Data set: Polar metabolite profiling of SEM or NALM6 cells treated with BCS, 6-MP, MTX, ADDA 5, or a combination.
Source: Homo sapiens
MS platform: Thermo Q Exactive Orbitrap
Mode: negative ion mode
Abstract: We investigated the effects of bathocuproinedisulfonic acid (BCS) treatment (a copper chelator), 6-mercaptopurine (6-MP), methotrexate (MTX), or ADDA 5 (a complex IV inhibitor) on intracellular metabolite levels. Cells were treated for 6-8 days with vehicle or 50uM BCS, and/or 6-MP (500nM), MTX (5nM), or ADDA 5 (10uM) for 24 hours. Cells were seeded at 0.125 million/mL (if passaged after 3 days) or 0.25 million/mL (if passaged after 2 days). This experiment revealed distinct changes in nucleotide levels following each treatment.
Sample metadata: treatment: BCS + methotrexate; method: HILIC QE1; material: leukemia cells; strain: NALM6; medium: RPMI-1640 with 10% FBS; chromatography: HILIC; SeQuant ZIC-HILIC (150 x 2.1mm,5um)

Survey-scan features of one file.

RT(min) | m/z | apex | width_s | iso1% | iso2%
5.54 | 594.980 | 7.8e5 | 4 | 24 | -
5.54 | 261.967 | 7.5e5 | 4 | - | -
5.54 | 98.743 | 7.3e5 | 10 | - | -
5.54 | 362.042 | 7.0e5 | 3 | - | -
5.54 | 192.030 | 6.9e5 | 11 | - | -
5.54 | 373.872 | 6.7e5 | 4 | - | -
5.54 | 398.957 | 6.6e5 | 8 | 12 | -
5.54 | 111.958 | 6.4e5 | 6 | - | -
5.54 | 254.016 | 6.3e5 | 4 | - | -
5.54 | 217.035 | 6.3e5 | 10 | - | -
5.54 | 337.013 | 6.1e5 | 10 | 7 | -
5.54 | 389.018 | 5.9e5 | 4 | - | -
5.54 | 107.991 | 5.8e5 | 10 | - | -
5.54 | 255.013 | 5.6e5 | 5 | - | -
5.54 | 286.920 | 5.6e5 | 3 | - | -
5.54 | 247.046 | 5.4e5 | 5 | - | -
5.54 | 593.979 | 5.3e5 | 12 | - | -
5.54 | 261.981 | 5.1e5 | 3 | - | -
5.54 | 193.024 | 5.0e5 | 6 | - | -
5.54 | 277.961 | 5.0e5 | 3 | - | -
5.54 | 584.978 | 4.9e5 | 13 | - | -
5.54 | 131.024 | 4.7e5 | 11 | - | -
5.54 | 120.999 | 4.7e5 | 10 | - | -
5.54 | 294.994 | 4.6e5 | 5 | - | -
5.54 | 378.988 | 4.6e5 | 4 | - | -
5.54 | 582.979 | 4.4e5 | 3 | - | -
5.54 | 343.967 | 4.3e5 | 5 | - | -
5.54 | 381.031 | 4.2e5 | 4 | - | -
5.54 | 460.901 | 4.2e5 | 4 | - | -
5.59 | 128.035 | 6.0e6 | 21 | - | -
5.59 | 229.016 | 1.3e6 | 5 | - | -
5.59 | 277.944 | 5.6e5 | 3 | - | -
5.59 | 230.009 | 4.3e5 | 5 | - | -
5.61 | 321.047 | 5.1e5 | 21 | - | -
5.62 | 165.041 | 3.0e6 | 24 | - | -
5.62 | 272.003 | 2.8e6 | 5 | - | -
5.62 | 124.988 | 2.1e6 | 22 | - | -
5.62 | 216.015 | 1.6e6 | 13 | - | -
5.62 | 291.975 | 7.2e5 | 3 | - | -
5.62 | 302.985 | 6.9e5 | 6 | - | -
5.62 | 235.035 | 4.6e5 | 5 | - | -
5.62 | 145.003 | 4.4e5 | 19 | - | -
5.65 | 246.023 | 1.4e6 | 6 | - | -
5.65 | 395.008 | 4.8e5 | 6 | - | -
5.65 | 277.019 | 4.7e5 | 12 | - | -
5.70 | 276.988 | 3.4e6 | 3 | - | -
5.70 | 116.072 | 3.4e6 | 11 | - | -
5.70 | 316.040 | 1.8e6 | 2 | - | -
5.70 | 306.020 | 9.7e5 | 3 | - | -
5.70 | 289.038 | 6.8e5 | 3 | - | -
5.70 | 277.018 | 5.2e5 | 3 | - | -
5.73 | 154.999 | 4.8e6 | 26 | - | -
5.73 | 144.002 | 2.1e6 | 22 | - | -
5.73 | 102.020 | 1.8e6 | 16 | - | -
5.73 | 208.986 | 9.0e5 | 24 | - | -
5.75 | 172.025 | 2.5e6 | 40 | - | -
5.75 | 272.003 | 2.5e6 | 8 | - | -
5.75 | 83.014 | 2.0e6 | 22 | - | -
5.75 | 209.031 | 1.2e6 | 19 | - | -
5.75 | 812.920 | 7.2e5 | 8 | - | -
5.75 | 349.014 | 6.5e5 | 8 | - | -
5.75 | 780.948 | 6.0e5 | 8 | - | -
5.75 | 112.004 | 5.3e5 | 16 | - | -
5.78 | 537.010 | 7.1e6 | 6 | 22 | -
5.78 | 116.072 | 4.5e6 | 11 | - | -
5.78 | 259.985 | 3.9e6 | 11 | - | -
5.78 | 335.017 | 3.6e6 | 11 | - | -
5.78 | 122.086 | 3.4e6 | 16 | - | -
5.78 | 308.982 | 3.2e6 | 6 | - | -
5.78 | 390.038 | 2.9e6 | 6 | - | -
5.78 | 226.997 | 2.8e6 | 11 | - | -
5.78 | 426.938 | 2.5e6 | 6 | - | -
5.78 | 586.993 | 2.5e6 | 4 | - | -
5.78 | 316.040 | 2.1e6 | 6 | - | -
5.78 | 259.978 | 2.0e6 | 11 | - | -
5.78 | 260.993 | 1.9e6 | 7 | 21 | -
5.78 | 350.009 | 1.7e6 | 11 | - | -
5.78 | 392.037 | 1.6e6 | 4 | - | -
5.78 | 458.903 | 1.1e6 | 6 | 20 | 64
5.78 | 401.058 | 1.0e6 | 7 | - | -
5.78 | 141.017 | 9.6e5 | 13 | - | -
5.78 | 384.975 | 8.3e5 | 14 | - | -
5.78 | 371.874 | 8.2e5 | 6 | - | -
5.78 | 295.886 | 7.8e5 | 6 | - | -
5.78 | 228.994 | 7.5e5 | 11 | - | -
5.78 | 553.006 | 7.1e5 | 7 | - | -
5.78 | 384.051 | 6.1e5 | 5 | 16 | -
5.78 | 761.967 | 6.0e5 | 8 | - | -
5.78 | 373.872 | 5.4e5 | 6 | - | -
5.78 | 319.004 | 5.4e5 | 16 | - | -
5.78 | 278.013 | 5.0e5 | 6 | - | -
5.78 | 297.883 | 4.8e5 | 6 | - | -
5.78 | 293.176 | 4.8e5 | 8 | - | -
5.78 | 289.038 | 4.8e5 | 6 | - | -
5.78 | 330.047 | 4.8e5 | 3 | - | -
5.78 | 163.077 | 4.5e5 | 11 | - | -
5.78 | 286.920 | 4.4e5 | 6 | - | -
5.78 | 156.002 | 4.3e5 | 22 | - | -
5.78 | 121.030 | 4.2e5 | 32 | - | -
5.83 | 277.009 | 2.4e6 | 7 | - | -
5.83 | 174.017 | 2.2e6 | 6 | - | -
5.83 | 373.022 | 1.7e6 | 6 | - | -
5.83 | 261.010 | 1.4e6 | 6 | 10 | -
5.83 | 246.023 | 1.4e6 | 6 | - | -
5.89 | 355.053 | 6.9e6 | 4 | 12 | 2
5.89 | 337.042 | 5.2e6 | 3 | 13 | 3
5.89 | 363.038 | 4.0e6 | 3 | 10 | 98
5.89 | 245.031 | 2.5e6 | 4 | - | -
5.89 | 291.036 | 2.3e6 | 4 | 13 | -
5.89 | 323.063 | 2.2e6 | 5 | - | -
5.89 | 120.070 | 1.9e6 | 19 | - | -
5.89 | 335.044 | 1.2e6 | 3 | - | -
5.89 | 246.024 | 1.1e6 | 3 | - | -
5.89 | 362.042 | 1.1e6 | 3 | - | -
5.89 | 319.031 | 6.5e5 | 4 | - | -
5.89 | 183.971 | 6.1e5 | 22 | - | -
5.89 | 129.039 | 4.8e5 | 32 | - | -
5.89 | 527.026 | 4.6e5 | 4 | 28 | -
5.89 | 582.979 | 4.3e5 | 4 | - | -
5.91 | 465.070 | 5.4e5 | 6 | - | -
5.91 | 657.054 | 4.5e5 | 6 | - | -
5.91 | 71.014 | 2.4e6 | 19 | - | -
5.91 | 287.042 | 1.3e6 | 8 | 12 | -
5.91 | 247.027 | 1.1e6 | 4 | - | -
5.91 | 133.014 | 1.1e6 | 18 | - | -
5.91 | 254.016 | 9.6e5 | 3 | - | -
5.91 | 175.013 | 7.3e5 | 16 | - | -
5.96 | 330.047 | 4.1e6 | 3 | - | -
5.96 | 332.063 | 8.4e5 | 3 | - | -
5.96 | 245.972 | 7.1e5 | 4 | - | -
5.96 | 689.026 | 6.9e5 | 5 | 35 | -
5.97 | 298.003 | 5.7e6 | 11 | - | -
5.97 | 165.067 | 5.6e6 | 14 | 11 | -
5.97 | 293.052 | 5.0e6 | 5 | 13 | -
5.97 | 335.063 | 4.9e6 | 9 | 11 | -
5.97 | 269.040 | 4.6e6 | 10 | - | -
5.97 | 304.068 | 4.2e6 | 5 | 9 | -
5.97 | 255.063 | 4.2e6 | 11 | 19 | -
5.97 | 452.042 | 4.0e6 | 7 | 20 | -
5.97 | 790.939 | 3.3e6 | 6 | - | -
5.97 | 321.001 | 3.3e6 | 11 | - | -
5.97 | 350.994 | 3.1e6 | 10 | 12 | -
5.97 | 229.987 | 2.7e6 | 4 | - | -
5.97 | 307.003 | 2.6e6 | 11 | 18 | -
5.97 | 291.036 | 2.2e6 | 5 | - | -
5.97 | 274.057 | 2.1e6 | 12 | - | -
5.97 | 88.988 | 2.0e6 | 147 | - | -
5.97 | 431.095 | 2.0e6 | 5 | 15 | -
5.97 | 291.009 | 1.9e6 | 5 | 17 | -
5.97 | 142.015 | 1.9e6 | 37 | - | -
5.97 | 217.036 | 1.6e6 | 16 | - | -
5.97 | 378.989 | 1.6e6 | 5 | - | -
5.97 | 505.003 | 1.4e6 | 8 | 26 | -
5.97 | 277.057 | 1.3e6 | 14 | - | -
5.97 | 303.036 | 1.3e6 | 14 | - | -
5.97 | 273.073 | 1.2e6 | 11 | - | -
5.97 | 307.068 | 1.1e6 | 11 | - | -
5.97 | 380.057 | 1.1e6 | 4 | - | -
5.97 | 302.052 | 1.0e6 | 14 | - | -
5.97 | 432.062 | 1.0e6 | 8 | - | -
5.97 | 271.058 | 1.0e6 | 4 | - | -
5.97 | 317.052 | 9.4e5 | 5 | - | -
5.97 | 385.090 | 9.4e5 | 5 | - | -
5.97 | 377.055 | 9.3e5 | 3 | - | -
5.97 | 381.971 | 9.1e5 | 4 | - | -
5.97 | 353.009 | 8.7e5 | 11 | - | -
5.97 | 180.013 | 8.6e5 | 14 | - | -
5.97 | 419.084 | 8.6e5 | 5 | - | -
5.97 | 193.036 | 8.4e5 | 16 | - | -
5.97 | 263.041 | 8.1e5 | 17 | - | -
5.97 | 333.047 | 7.9e5 | 8 | - | -
5.97 | 203.020 | 7.9e5 | 13 | - | -
5.97 | 244.008 | 6.9e5 | 11 | - | -
5.97 | 229.959 | 6.8e5 | 14 | - | -
5.97 | 260.981 | 6.6e5 | 4 | - | -
5.97 | 273.062 | 6.5e5 | 14 | - | -
5.97 | 290.033 | 6.3e5 | 10 | - | -
5.97 | 284.042 | 6.2e5 | 5 | - | -
5.97 | 258.062 | 6.1e5 | 14 | - | -
5.97 | 587.111 | 5.9e5 | 5 | - | -
5.97 | 300.037 | 5.7e5 | 4 | - | -
5.97 | 439.046 | 5.7e5 | 5 | - | -
5.97 | 413.085 | 5.5e5 | 5 | - | -
5.97 | 311.053 | 5.5e5 | 7 | - | -
5.97 | 257.031 | 5.3e5 | 5 | - | -
5.97 | 595.098 | 5.3e5 | 5 | - | -
5.97 | 276.073 | 5.3e5 | 5 | - | -
5.97 | 429.080 | 5.1e5 | 15 | - | -
5.97 | 111.020 | 5.0e5 | 48 | - | -
5.97 | 352.972 | 4.6e5 | 5 | - | -
5.97 | 124.004 | 4.4e5 | 10 | - | -
5.97 | 557.018 | 4.4e5 | 8 | - | -
5.97 | 313.105 | 4.3e5 | 9 | - | -
5.99 | 153.020 | 7.1e6 | 27 | 6 | -
5.99 | 128.036 | 6.3e6 | 46 | - | -
5.99 | 518.964 | 4.3e6 | 9 | 30 | -
5.99 | 157.026 | 4.2e6 | 14 | - | -
5.99 | 177.041 | 4.1e6 | 18 | - | -
5.99 | 113.036 | 3.9e6 | 14 | - | -
5.99 | 175.025 | 3.4e6 | 27 | - | -
